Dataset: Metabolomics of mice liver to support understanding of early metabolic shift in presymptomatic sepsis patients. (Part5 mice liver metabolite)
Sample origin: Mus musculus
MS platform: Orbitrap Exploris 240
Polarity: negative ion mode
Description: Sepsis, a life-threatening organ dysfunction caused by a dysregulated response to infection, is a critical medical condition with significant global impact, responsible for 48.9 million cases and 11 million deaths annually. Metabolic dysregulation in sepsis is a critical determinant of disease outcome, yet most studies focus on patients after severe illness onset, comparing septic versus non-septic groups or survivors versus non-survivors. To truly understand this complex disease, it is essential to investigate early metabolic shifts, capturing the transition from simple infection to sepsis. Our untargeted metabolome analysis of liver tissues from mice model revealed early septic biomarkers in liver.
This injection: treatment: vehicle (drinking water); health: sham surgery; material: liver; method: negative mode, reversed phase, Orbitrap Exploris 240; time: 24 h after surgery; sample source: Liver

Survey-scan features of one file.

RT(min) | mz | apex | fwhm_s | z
1.23 | 116.929 | 2.7e5 | 43 | -
1.23 | 273.979 | 2.6e5 | 4 | -
1.23 | 125.024 | 2.0e5 | 3 | -
1.23 | 99.009 | 1.6e5 | 4 | -
1.23 | 167.952 | 1.5e5 | 3 | -
1.23 | 300.040 | 1.2e5 | 3 | -
1.23 | 343.015 | 1.2e5 | 4 | -
1.23 | 282.994 | 1.2e5 | 5 | -
1.23 | 484.999 | 1.1e5 | 3 | -
1.23 | 267.030 | 1.0e5 | 7 | -
1.23 | 158.939 | 9.7e4 | 4 | -
1.23 | 278.981 | 7.8e4 | 4 | -
1.23 | 115.040 | 6.3e4 | 3 | -
1.23 | 203.074 | 6.1e4 | 6 | -
1.23 | 261.979 | 5.9e4 | 6 | -
1.23 | 114.949 | 5.2e4 | 5 | -
1.24 | 139.985 | 2.3e5 | 2 | -
1.24 | 333.178 | 2.0e5 | 2 | -
1.24 | 249.020 | 1.9e5 | 4 | -
1.24 | 217.048 | 1.8e5 | 3 | -
1.24 | 295.025 | 1.7e5 | 5 | -
1.24 | 383.077 | 1.5e5 | 3 | -
1.24 | 339.838 | 1.4e5 | 3 | -
1.24 | 283.105 | 8.4e4 | 3 | -
1.25 | 120.013 | 2.9e5 | 2 | -
1.25 | 151.061 | 2.5e5 | 3 | -
1.25 | 242.052 | 2.5e5 | 4 | -
1.25 | 339.110 | 2.4e5 | 3 | -
1.25 | 300.076 | 2.4e5 | 2 | -
1.25 | 247.058 | 1.4e5 | 3 | -
1.25 | 239.077 | 1.1e5 | 2 | -
1.25 | 424.912 | 6.1e4 | 5 | -
1.25 | 187.038 | 4.7e4 | 2 | -
1.27 | 247.041 | 3.3e5 | 3 | -
1.27 | 397.116 | 3.3e5 | 3 | -
1.27 | 260.089 | 3.3e5 | 5 | -
1.27 | 194.103 | 1.3e5 | 3 | -
1.27 | 159.077 | 5.7e4 | 2 | -
1.27 | 287.148 | 4.9e4 | 2 | -
1.27 | 343.046 | 4.6e4 | 3 | -
1.28 | 162.077 | 1.7e5 | 2 | -
1.28 | 308.099 | 1.5e5 | 3 | -
1.28 | 178.880 | 1.3e5 | 3 | -
1.29 | 162.983 | 1.7e5 | 10 | -
1.29 | 159.870 | 1.7e5 | 3 | -
1.29 | 116.035 | 8.4e4 | 3 | -
1.29 | 164.039 | 7.0e4 | 3 | -
1.29 | 174.088 | 4.8e4 | 3 | -
1.29 | 180.879 | 4.3e4 | 3 | -
1.30 | 323.060 | 3.2e5 | 4 | -
1.30 | 387.115 | 3.2e5 | 3 | 1
1.30 | 272.055 | 2.3e5 | 5 | 1
1.30 | 341.109 | 1.2e5 | 3 | -
1.30 | 350.071 | 1.1e5 | 3 | -
1.30 | 263.077 | 1.0e5 | 3 | -
1.30 | 236.078 | 9.0e4 | 3 | -
1.30 | 118.993 | 8.7e4 | 28 | -
1.30 | 323.099 | 6.5e4 | 3 | -
1.31 | 244.142 | 2.5e5 | 3 | -
1.31 | 341.895 | 2.1e5 | 4 | -
1.31 | 339.898 | 2.1e5 | 5 | -
1.31 | 313.950 | 1.9e5 | 9 | 1
1.31 | 377.086 | 1.2e5 | 3 | -
1.31 | 335.929 | 9.7e4 | 2 | -
1.31 | 307.915 | 8.0e4 | 5 | -
1.31 | 343.892 | 6.7e4 | 4 | -
1.31 | 301.926 | 6.1e4 | 5 | -
1.31 | 297.955 | 5.5e4 | 3 | -
1.31 | 357.104 | 5.0e4 | 4 | -
1.31 | 265.015 | 4.4e4 | 3 | -
1.32 | 275.908 | 3.1e5 | 4 | -
1.32 | 237.934 | 1.6e5 | 3 | -
1.32 | 247.963 | 1.1e5 | 5 | -
1.32 | 177.041 | 1.1e5 | 3 | -
1.32 | 197.808 | 1.1e5 | 4 | -
1.32 | 310.968 | 4.8e4 | 3 | -
1.32 | 293.968 | 4.7e4 | 3 | -
1.32 | 199.805 | 4.7e4 | 4 | -
1.33 | 216.099 | 3.3e5 | 3 | -
1.33 | 175.072 | 3.1e5 | 3 | -
1.33 | 220.083 | 2.4e5 | 3 | -
1.33 | 233.078 | 2.3e5 | 3 | -
1.33 | 308.971 | 1.9e5 | 4 | -
1.33 | 145.062 | 1.9e5 | 6 | -
1.33 | 365.086 | 1.6e5 | 3 | -
1.33 | 274.919 | 1.4e5 | 2 | -
1.33 | 344.948 | 1.3e5 | 3 | -
1.33 | 284.947 | 1.2e5 | 3 | -
1.33 | 283.939 | 1.2e5 | 4 | -
1.33 | 422.107 | 9.1e4 | 3 | -
1.33 | 319.000 | 9.0e4 | 3 | -
1.33 | 453.974 | 8.9e4 | 3 | -
1.33 | 254.986 | 8.5e4 | 3 | -
1.33 | 417.997 | 7.4e4 | 3 | -
1.33 | 313.881 | 6.6e4 | 3 | -
1.33 | 527.139 | 6.4e4 | 3 | -
1.33 | 266.088 | 6.4e4 | 4 | -
1.33 | 310.895 | 6.4e4 | 3 | -
1.33 | 152.996 | 4.8e4 | 3 | -
1.33 | 271.915 | 4.8e4 | 4 | -
1.33 | 382.922 | 4.5e4 | 3 | -
1.33 | 369.898 | 4.4e4 | 3 | -
1.33 | 307.892 | 4.3e4 | 3 | -
1.33 | 380.925 | 4.3e4 | 3 | -
1.34 | 345.864 | 1.7e5 | 3 | -
1.34 | 110.976 | 1.5e5 | 3 | -
1.34 | 255.822 | 8.3e4 | 9 | -
1.34 | 346.945 | 7.4e4 | 3 | -
1.34 | 290.172 | 4.9e4 | 3 | -
1.34 | 299.919 | 4.5e4 | 3 | -
1.36 | 114.031 | 1.2e5 | 4 | -
1.36 | 301.163 | 5.5e4 | 2 | -
1.36 | 421.979 | 5.5e4 | 3 | -
1.37 | 215.905 | 2.8e5 | 3 | -
1.37 | 179.928 | 2.0e5 | 3 | -
1.37 | 217.902 | 1.9e5 | 3 | -
1.37 | 189.957 | 1.5e5 | 3 | -
1.37 | 289.116 | 8.0e4 | 3 | -
1.37 | 274.152 | 7.2e4 | 4 | -
1.37 | 181.925 | 7.1e4 | 3 | -
1.37 | 97.004 | 6.6e4 | 3 | -
1.37 | 254.935 | 6.3e4 | 3 | -
1.37 | 225.934 | 6.0e4 | 3 | -
1.37 | 274.070 | 5.5e4 | 3 | -
1.37 | 256.933 | 5.0e4 | 3 | -
1.38 | 102.949 | 2.5e5 | 7 | -
1.38 | 166.029 | 1.6e5 | 3 | -
1.38 | 300.040 | 1.4e5 | 3 | -
1.38 | 349.868 | 6.6e4 | 6 | -
1.38 | 235.963 | 6.2e4 | 3 | -
1.39 | 206.103 | 2.6e5 | 3 | -
1.39 | 152.120 | 1.8e5 | 3 | -
1.39 | 164.836 | 1.7e5 | 9 | -
1.39 | 146.082 | 1.5e5 | 3 | -
1.39 | 170.871 | 9.7e4 | 5 | -
1.39 | 339.838 | 9.4e4 | 13 | -
1.39 | 273.121 | 9.1e4 | 3 | -
1.39 | 134.988 | 8.6e4 | 18 | -
1.39 | 105.019 | 8.2e4 | 3 | -
1.39 | 172.868 | 7.4e4 | 5 | -
1.39 | 315.948 | 6.4e4 | 9 | -
1.40 | 261.073 | 2.9e5 | 3 | 1
1.40 | 126.881 | 1.2e5 | 5 | -
1.40 | 170.941 | 1.2e5 | 58 | -
1.40 | 215.067 | 9.8e4 | 3 | -
1.40 | 187.861 | 9.8e4 | 5 | -
1.40 | 256.955 | 9.3e4 | 12 | -
1.40 | 246.110 | 9.0e4 | 3 | -
1.40 | 136.910 | 8.9e4 | 5 | -
1.40 | 128.878 | 7.3e4 | 5 | -
1.40 | 180.900 | 6.4e4 | 5 | -
1.40 | 558.065 | 4.7e4 | 3 | -
1.41 | 195.811 | 7.2e4 | 5 | -
1.41 | 168.836 | 5.9e4 | 16 | -
1.41 | 189.858 | 4.2e4 | 10 | -
1.42 | 233.078 | 2.0e5 | 3 | -
1.42 | 175.072 | 8.4e4 | 3 | -
1.42 | 257.819 | 8.2e4 | 5 | -
1.42 | 219.863 | 6.2e4 | 3 | -
1.42 | 172.830 | 5.7e4 | 16 | -
1.42 | 213.017 | 5.7e4 | 3 | -
1.42 | 301.905 | 5.3e4 | 3 | -
1.42 | 131.046 | 4.8e4 | 3 | -
1.42 | 323.099 | 4.2e4 | 3 | -
1.44 | 429.997 | 1.0e5 | 7 | -
1.44 | 343.995 | 1.0e5 | 12 | -
1.44 | 170.833 | 1.0e5 | 16 | -
1.44 | 469.968 | 6.6e4 | 3 | -
1.45 | 476.003 | 2.5e5 | 5 | 1
1.45 | 486.032 | 2.3e5 | 5 | 1
1.45 | 400.092 | 2.3e5 | 3 | 1
1.45 | 302.147 | 2.0e5 | 3 | 1
1.45 | 441.034 | 1.9e5 | 5 | -
1.45 | 501.951 | 1.6e5 | 3 | -
1.45 | 440.026 | 1.4e5 | 5 | -
1.45 | 503.948 | 1.3e5 | 3 | 1
1.45 | 719.202 | 1.1e5 | 2 | -
1.45 | 683.226 | 1.1e5 | 2 | -
1.45 | 736.137 | 7.8e4 | 2 | 1
1.45 | 457.078 | 6.0e4 | 5 | -
1.45 | 505.099 | 6.0e4 | 3 | -
1.45 | 772.113 | 4.9e4 | 2 | -
1.45 | 449.042 | 4.8e4 | 3 | -
1.45 | 459.045 | 4.5e4 | 3 | -
1.45 | 463.979 | 4.2e4 | 3 | -
1.46 | 219.099 | 2.0e5 | 3 | -
1.46 | 283.078 | 1.7e5 | 3 | 1
1.46 | 160.062 | 1.5e5 | 3 | -
1.46 | 203.067 | 1.4e5 | 3 | -
1.46 | 221.067 | 5.9e4 | 4 | -
1.46 | 276.114 | 5.7e4 | 3 | -
1.46 | 266.088 | 5.6e4 | 4 | -
1.46 | 281.088 | 5.4e4 | 4 | -
1.46 | 431.005 | 5.0e4 | 5 | -
1.46 | 510.092 | 4.2e4 | 3 | -
1.47 | 259.986 | 2.0e5 | 3 | -
1.47 | 417.917 | 1.6e5 | 3 | -
1.47 | 220.083 | 1.2e5 | 5 | -
1.47 | 180.973 | 1.1e5 | 12 | -
1.47 | 249.957 | 1.0e5 | 3 | -
